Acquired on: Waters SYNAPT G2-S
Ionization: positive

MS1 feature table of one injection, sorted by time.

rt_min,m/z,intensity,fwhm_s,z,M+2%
12.08,594.275,5.3e2,13,-,-
12.09,518.165,9.3e2,11,-,-
12.09,475.161,5.5e2,10,-,-
12.09,510.249,5.5e2,5,-,-
12.09,352.208,5.4e2,17,-,-
12.09,454.154,5.3e2,2,-,-
12.09,612.173,5.1e2,14,-,-
12.09,440.201,5.0e2,7,-,-
12.09,589.200,4.9e2,11,-,-
12.09,599.227,8.4e2,7,-,-
12.09,544.162,9.7e2,26,-,-
12.09,447.131,7.4e2,17,-,-
12.09,701.310,7.2e2,11,-,-
12.09,730.258,6.4e2,2,-,-
12.09,473.128,6.0e2,16,-,-
12.09,542.208,5.2e2,9,-,-
12.10,505.222,8.3e2,25,-,-
12.10,338.138,7.7e2,9,-,-
12.10,416.146,7.7e2,1,-,-
12.10,741.291,6.3e2,11,-,-
12.10,687.187,6.0e2,16,-,-
12.10,671.263,5.7e2,8,-,-
12.10,730.271,5.4e2,11,-,-
12.10,757.269,6.7e2,15,-,-
12.11,236.087,6.9e2,7,-,-
12.11,546.197,6.7e2,22,-,-
12.11,644.262,6.4e2,14,-,-
12.11,561.187,6.4e2,14,-,-
12.11,745.332,6.2e2,9,-,-
12.11,319.078,6.0e2,10,-,-
12.11,268.257,5.4e2,3,-,-
12.11,511.232,5.3e2,13,-,-
12.11,489.184,7.8e2,8,-,-
12.11,908.238,7.3e2,35,1,-
12.11,558.221,5.0e2,6,-,-
12.11,448.124,5.0e2,3,-,-
12.13,564.253,6.4e2,9,-,-
12.13,356.930,5.8e2,18,-,-
12.13,347.125,5.7e2,17,-,-
12.13,551.252,9.7e2,5,-,-
